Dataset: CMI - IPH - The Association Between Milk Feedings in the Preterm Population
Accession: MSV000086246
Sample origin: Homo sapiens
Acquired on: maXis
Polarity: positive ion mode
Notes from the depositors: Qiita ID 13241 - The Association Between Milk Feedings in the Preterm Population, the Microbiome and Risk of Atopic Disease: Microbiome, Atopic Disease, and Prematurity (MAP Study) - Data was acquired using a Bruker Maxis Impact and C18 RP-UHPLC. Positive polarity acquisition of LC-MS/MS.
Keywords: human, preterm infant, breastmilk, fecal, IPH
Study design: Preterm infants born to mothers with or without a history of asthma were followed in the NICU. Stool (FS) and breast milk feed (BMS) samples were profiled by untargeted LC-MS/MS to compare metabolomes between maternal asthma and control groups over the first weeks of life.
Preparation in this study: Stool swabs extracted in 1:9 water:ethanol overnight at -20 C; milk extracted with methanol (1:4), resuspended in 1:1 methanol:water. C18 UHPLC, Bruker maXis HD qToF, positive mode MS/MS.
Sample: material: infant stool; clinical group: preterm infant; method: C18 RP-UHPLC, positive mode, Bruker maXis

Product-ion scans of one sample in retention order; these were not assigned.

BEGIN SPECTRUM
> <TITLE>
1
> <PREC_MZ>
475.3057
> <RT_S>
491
Ion m/z;abundance
123.0455;0.102
197.0845;0.085
209.0804;0.077
251.0505;0.776
255.1255;0.060
307.1149;1.000
308.1188;0.164
325.1254;0.056
363.1776;0.786
364.1833;0.109
END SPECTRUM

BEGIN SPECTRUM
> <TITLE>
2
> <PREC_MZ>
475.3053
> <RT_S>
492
Ion m/z;abundance
123.0459;0.092
175.0255;0.085
197.0822;0.083
251.0499;1.000
252.0555;0.120
307.1145;0.748
308.1155;0.163
363.1780;0.737
364.1787;0.140
473.3373;0.088
END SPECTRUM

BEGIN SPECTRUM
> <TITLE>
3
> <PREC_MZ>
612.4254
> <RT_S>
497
Ion m/z;abundance
123.0432;0.168
181.0862;0.122
193.0845;0.141
195.1003;0.107
197.0828;0.151
209.0848;0.101
237.1131;0.150
295.1210;0.109
353.1640;0.116
612.4229;1.000
END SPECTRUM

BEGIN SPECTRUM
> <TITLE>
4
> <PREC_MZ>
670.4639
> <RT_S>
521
Ion m/z;abundance
123.0444;0.110
137.0586;0.069
181.0859;0.046
195.0998;0.047
209.0806;0.049
223.0999;0.042
237.1145;0.047
295.1541;0.038
311.1525;0.060
670.4634;1.000
END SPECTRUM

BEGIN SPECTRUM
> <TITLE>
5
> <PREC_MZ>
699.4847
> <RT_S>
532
Ion m/z;abundance
123.0440;0.091
137.0586;0.044
181.0878;0.039
197.0793;0.031
209.0828;0.069
253.1104;0.028
267.1231;0.036
325.1659;0.027
399.2023;0.030
699.4849;1.000
END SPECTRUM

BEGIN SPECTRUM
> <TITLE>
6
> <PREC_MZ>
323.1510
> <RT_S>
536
Ion m/z;abundance
83.0873;0.233
191.0669;0.250
193.0862;0.307
209.0841;0.282
238.8816;0.200
251.1285;0.254
256.2656;1.000
321.1334;0.217
321.1720;0.392
323.1496;0.553
END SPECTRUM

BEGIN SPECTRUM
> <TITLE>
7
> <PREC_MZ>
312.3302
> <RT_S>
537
Ion m/z;abundance
60.0474;0.083
85.1031;0.099
105.0356;0.100
123.0435;0.121
123.0839;0.060
149.0615;0.200
181.0871;0.083
256.2644;0.078
310.3135;0.531
312.3304;1.000
END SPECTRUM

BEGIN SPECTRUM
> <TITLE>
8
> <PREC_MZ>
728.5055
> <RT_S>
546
Ion m/z;abundance
123.0424;0.088
137.0594;0.080
175.1328;0.045
181.0860;0.071
209.0818;0.073
223.0980;0.053
235.1333;0.045
295.1595;0.051
505.3459;0.047
728.5054;1.000
END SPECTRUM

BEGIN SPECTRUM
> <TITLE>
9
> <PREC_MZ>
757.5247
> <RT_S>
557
Ion m/z;abundance
123.0433;0.061
137.0583;0.061
175.1327;0.027
184.0749;0.105
193.0850;0.032
195.1014;0.037
197.0798;0.031
209.0806;0.037
329.1611;0.028
757.5254;1.000
END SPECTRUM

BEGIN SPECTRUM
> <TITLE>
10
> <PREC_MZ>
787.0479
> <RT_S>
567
Ion m/z;abundance
123.0434;0.055
123.0804;0.031
137.0588;0.039
184.0753;0.061
237.1125;0.031
255.1235;0.030
389.2538;0.037
563.3853;0.035
785.5393;0.134
787.0487;1.000
END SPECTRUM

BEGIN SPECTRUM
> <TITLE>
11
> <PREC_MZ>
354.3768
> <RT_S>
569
Ion m/z;abundance
88.0774;0.031
102.0924;0.028
123.0442;0.011
158.1559;0.016
172.1717;0.011
284.2975;0.390
285.3008;0.091
286.3045;0.017
352.3593;0.014
354.3770;1.000
END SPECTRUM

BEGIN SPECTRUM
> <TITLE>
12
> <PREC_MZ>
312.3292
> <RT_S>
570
Ion m/z;abundance
60.0479;0.067
109.1028;0.058
123.0457;0.062
149.0615;0.130
181.0844;0.189
183.0629;0.052
195.0986;0.044
256.2701;0.042
310.3123;0.131
312.3282;1.000
END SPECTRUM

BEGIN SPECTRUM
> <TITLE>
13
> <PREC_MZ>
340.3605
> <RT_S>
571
Ion m/z;abundance
60.0474;0.030
109.1037;0.022
128.1098;0.026
142.1251;0.026
156.1391;0.034
183.0630;0.021
209.0802;0.038
284.2993;0.041
338.3456;1.000
340.3570;0.110
END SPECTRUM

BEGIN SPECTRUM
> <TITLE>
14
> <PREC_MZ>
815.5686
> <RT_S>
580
Ion m/z;abundance
123.0428;0.042
137.0580;0.026
195.1011;0.022
255.1236;0.028
389.2581;0.030
447.2970;0.034
505.3412;0.038
621.4225;0.038
737.5084;0.024
815.5661;1.000
END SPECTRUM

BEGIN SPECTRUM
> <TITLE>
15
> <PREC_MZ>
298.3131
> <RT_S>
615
Ion m/z;abundance
60.0462;0.104
107.0898;0.064
109.0649;0.058
111.0470;0.048
121.1029;0.048
123.0815;0.099
137.0960;0.068
180.0703;0.049
181.0853;0.069
298.3126;1.000
END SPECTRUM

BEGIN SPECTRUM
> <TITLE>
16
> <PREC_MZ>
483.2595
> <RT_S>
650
Ion m/z;abundance
121.0647;0.253
123.0424;1.000
137.0584;0.270
177.0903;0.208
181.0848;0.325
193.0853;0.260
195.0994;0.313
209.0791;0.406
223.0953;0.242
237.1123;0.306
END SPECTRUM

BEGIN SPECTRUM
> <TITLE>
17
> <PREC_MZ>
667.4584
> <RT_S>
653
Ion m/z;abundance
123.0432;0.129
137.0589;0.074
181.0851;0.064
195.0997;0.047
197.0817;0.059
237.1123;0.073
255.1221;0.075
447.2966;0.051
505.3402;0.046
667.4586;1.000
END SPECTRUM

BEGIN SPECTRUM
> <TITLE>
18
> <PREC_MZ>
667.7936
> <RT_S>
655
Ion m/z;abundance
123.0427;0.152
137.0592;0.088
181.0837;0.091
195.0994;0.071
209.0822;0.055
237.1120;0.078
255.1240;0.061
447.2947;0.065
496.3328;0.058
667.7922;1.000
END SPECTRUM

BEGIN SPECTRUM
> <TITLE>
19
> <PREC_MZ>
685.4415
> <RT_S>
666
Ion m/z;abundance
123.0432;0.057
137.0582;0.041
181.0861;0.042
197.0825;0.031
209.0807;0.029
253.1054;0.025
255.1221;0.034
329.1596;0.032
683.5956;0.040
685.4410;1.000
END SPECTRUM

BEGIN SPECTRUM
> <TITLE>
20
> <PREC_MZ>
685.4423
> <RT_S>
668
Ion m/z;abundance
123.0433;0.057
137.0597;0.031
181.0841;0.025
197.0795;0.028
209.0813;0.033
237.1106;0.029
329.1588;0.027
385.1822;0.021
683.5987;0.022
685.4411;1.000
END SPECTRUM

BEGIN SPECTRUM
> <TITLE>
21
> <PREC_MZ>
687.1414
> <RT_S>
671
Ion m/z;abundance
123.0429;0.147
137.0586;0.098
181.0843;0.123
195.1001;0.075
209.0807;0.104
255.1216;0.098
329.1619;0.082
447.2976;0.065
685.4423;0.965
687.1403;1.000
END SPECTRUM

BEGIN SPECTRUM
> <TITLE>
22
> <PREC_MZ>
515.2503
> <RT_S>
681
Ion m/z;abundance
123.0428;1.000
137.0594;0.402
181.0857;0.619
195.1019;0.415
197.0803;0.516
209.0807;0.408
223.0966;0.342
237.1118;0.490
255.1216;0.348
295.1555;0.211
END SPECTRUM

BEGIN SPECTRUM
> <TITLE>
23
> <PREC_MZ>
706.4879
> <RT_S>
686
Ion m/z;abundance
123.0441;0.096
181.0845;0.049
195.0999;0.049
197.0803;0.070
209.0813;0.049
237.1094;0.046
255.1236;0.049
329.1598;0.058
438.2910;0.054
706.4869;1.000
END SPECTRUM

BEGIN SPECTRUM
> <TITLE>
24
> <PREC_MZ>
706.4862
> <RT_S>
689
Ion m/z;abundance
123.0423;0.099
137.0588;0.067
197.0792;0.072
209.0798;0.059
211.0963;0.058
255.1220;0.138
295.1529;0.054
329.1599;0.091
385.1841;0.053
706.4861;1.000
END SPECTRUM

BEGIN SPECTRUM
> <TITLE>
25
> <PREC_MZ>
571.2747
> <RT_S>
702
Ion m/z;abundance
123.0422;1.000
137.0597;0.385
181.0850;0.576
193.0852;0.299
195.0998;0.324
197.0790;0.353
209.0806;0.307
237.1108;0.393
255.1212;0.354
267.1213;0.267
END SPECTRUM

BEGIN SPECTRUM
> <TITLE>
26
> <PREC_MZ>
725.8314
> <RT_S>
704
Ion m/z;abundance
123.0428;0.115
137.0574;0.072
181.0842;0.055
209.0798;0.064
211.0928;0.056
223.0966;0.049
251.1270;0.043
255.1200;0.056
467.3082;0.051
725.8333;1.000
END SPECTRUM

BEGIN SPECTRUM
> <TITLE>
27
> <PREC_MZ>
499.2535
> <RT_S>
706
Ion m/z;abundance
121.0631;0.298
123.0425;1.000
137.0586;0.521
179.0692;0.382
181.0850;0.653
193.0850;0.311
197.0802;0.323
237.1123;0.550
251.1276;0.377
255.1217;0.405
END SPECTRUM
